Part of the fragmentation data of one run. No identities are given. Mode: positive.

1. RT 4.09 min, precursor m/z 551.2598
70.0318 | 0.036
129.0778 | 0.022
147.0532 | 0.050
183.1312 | 0.022
185.0517 | 0.050
213.0484 | 0.068
226.1418 | 0.023
229.1393 | 0.039
244.1136 | 0.126
245.1171 | 0.025
280.1321 | 1.000
281.1353 | 0.168
282.1384 | 0.025
308.1284 | 0.310
309.1302 | 0.080
549.3249 | 0.023
549.3760 | 0.056

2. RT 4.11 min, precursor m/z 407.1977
70.0325 | 0.007
110.0443 | 0.007
120.0541 | 0.008
122.0504 | 0.006
129.0762 | 0.017
148.9898 | 0.006
164.9645 | 0.007
202.0226 | 0.006
244.0289 | 0.009
245.1208 | 0.006
263.0638 | 0.010
308.1205 | 0.008
322.1274 | 0.010
333.1626 | 0.006
350.1165 | 0.008
351.1324 | 0.157
352.1383 | 0.025
353.1427 | 0.007
363.2050 | 0.008
369.1881 | 0.012
405.1823 | 0.007
405.2162 | 0.021
405.2476 | 0.013
407.1978 | 1.000

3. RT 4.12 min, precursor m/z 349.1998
84.0504 | 0.048
110.0420 | 0.051
112.9653 | 0.041
120.0544 | 0.043
130.0395 | 0.071
130.9781 | 0.088
148.9884 | 0.060
163.0491 | 0.041
183.0544 | 0.038
234.0519 | 0.076
235.0599 | 0.122
237.0697 | 0.061
330.2333 | 0.041
335.2096 | 0.078
347.1584 | 0.111
349.1991 | 1.000

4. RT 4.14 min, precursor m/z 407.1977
84.0493 | 0.021
110.0424 | 0.019
120.0557 | 0.034
148.9896 | 0.017
164.9632 | 0.017
177.0662 | 0.020
223.0352 | 0.017
236.1103 | 0.017
244.0254 | 0.051
265.0950 | 0.017
308.1101 | 0.018
333.1607 | 0.017
335.0423 | 0.019
350.1329 | 0.016
351.1307 | 0.164
352.1371 | 0.039
363.2044 | 0.022
369.1839 | 0.020
370.1935 | 0.018
404.2715 | 0.016
405.2452 | 0.029
407.1975 | 1.000

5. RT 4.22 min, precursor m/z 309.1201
79.0218 | 0.038
81.0427 | 0.046
91.0257 | 0.047
95.0200 | 0.045
105.0420 | 0.041
110.0467 | 0.044
148.9889 | 0.075
211.0600 | 0.065
275.1905 | 0.042
307.1781 | 0.336
309.1201 | 1.000

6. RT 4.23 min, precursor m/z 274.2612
70.0309 | 0.021
71.0506 | 0.012
85.0728 | 0.014
88.0453 | 0.093
99.0162 | 0.014
102.0629 | 0.043
105.0406 | 0.011
106.0590 | 0.069
108.9984 | 0.014
112.9692 | 0.011
114.0273 | 0.017
123.0560 | 0.013
130.9765 | 0.032
148.9925 | 0.025
212.2194 | 0.017
215.1284 | 0.013
221.0398 | 0.011
230.2308 | 0.021
231.2378 | 0.011
256.2496 | 0.203
257.2542 | 0.028
274.2614 | 1.000

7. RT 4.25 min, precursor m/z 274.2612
70.0314 | 0.044
83.0192 | 0.034
88.0457 | 0.062
98.0303 | 0.020
102.0628 | 0.047
106.0591 | 0.083
130.9760 | 0.033
144.0426 | 0.039
148.9962 | 0.029
212.2183 | 0.029
230.2324 | 0.019
256.2500 | 0.201
274.2616 | 1.000

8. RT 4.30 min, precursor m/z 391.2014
110.0431 | 0.013
113.0294 | 0.014
138.9963 | 0.018
148.9906 | 0.018
161.0747 | 0.020
162.0797 | 0.017
165.0162 | 0.029
171.0400 | 0.023
177.0675 | 0.030
177.1071 | 0.130
179.0879 | 0.021
194.0219 | 0.021
195.0634 | 0.039
207.0800 | 0.014
209.0454 | 0.200
210.0476 | 0.028
229.0181 | 0.020
243.0318 | 0.018
267.1246 | 0.018
299.0988 | 0.014
309.1693 | 0.022
341.1529 | 0.015
356.1703 | 0.024
373.1766 | 0.280
374.1789 | 0.073
375.1790 | 0.031
389.2162 | 0.069
391.2016 | 1.000

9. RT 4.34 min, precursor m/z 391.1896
110.0435 | 0.039
130.0431 | 0.044
130.9770 | 0.037
148.9886 | 0.069
163.0887 | 0.040
177.1045 | 0.051
191.0902 | 0.035
205.0227 | 0.062
209.0453 | 0.161
210.0503 | 0.049
271.1154 | 0.038
351.1699 | 0.047
356.1756 | 0.046
373.1762 | 0.149
374.1801 | 0.043
389.2145 | 1.000

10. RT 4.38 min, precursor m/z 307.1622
121.0396 | 0.084
125.0157 | 0.095
126.0236 | 0.141
143.0280 | 0.421
147.0586 | 0.268
159.0583 | 0.156
161.0763 | 0.264
172.0673 | 0.302
173.0762 | 0.545
174.0788 | 0.085
175.0903 | 0.102
177.1067 | 0.191
186.0836 | 0.135
187.0921 | 0.540
189.1080 | 1.000
197.0429 | 0.088
201.1084 | 0.685
202.1153 | 0.112
203.1250 | 0.307
204.1327 | 0.161
207.0660 | 0.091
211.0613 | 0.091
218.1472 | 0.108
243.1595 | 0.277
251.0965 | 0.105
258.1829 | 0.142
288.1442 | 0.148
307.1616 | 0.188

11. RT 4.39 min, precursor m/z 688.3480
70.0315 | 0.136
110.0427 | 0.085
116.0441 | 0.053
120.0543 | 0.090
129.0774 | 0.049
130.9769 | 0.055
169.1132 | 0.051
177.0683 | 0.101
183.1298 | 0.619
207.0819 | 0.217
211.1264 | 0.436
212.1277 | 0.157
229.1395 | 0.110
244.1120 | 0.059
251.0570 | 0.062
263.1232 | 0.091
268.0592 | 0.235
269.0628 | 0.063
283.1406 | 0.278
315.1613 | 0.052
326.1971 | 0.206
335.1414 | 1.000
336.1428 | 0.240
363.1367 | 0.555
364.1417 | 0.141
381.2309 | 0.089
382.2105 | 0.048
460.1924 | 0.129

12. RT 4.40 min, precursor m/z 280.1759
79.0237 | 0.047
105.0038 | 0.046
105.0398 | 0.108
117.0452 | 0.079
130.9753 | 0.082
148.9892 | 0.076
154.0550 | 0.050
168.0423 | 0.074
178.0583 | 0.053
195.0634 | 0.064
210.0772 | 0.068
265.1254 | 0.058
278.1617 | 0.213
280.1755 | 1.000

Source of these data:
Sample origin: Micrococcus sp.
Mass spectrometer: impact HD
Study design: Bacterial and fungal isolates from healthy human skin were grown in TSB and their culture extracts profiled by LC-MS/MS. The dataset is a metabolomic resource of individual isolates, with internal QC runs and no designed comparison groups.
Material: culture extract of skin isolate
Extract: SPE HLB, 100% MeOH elution
Setting: human skin isolate
Medium: TSB
Study: Human Skin Microbiome Isolates
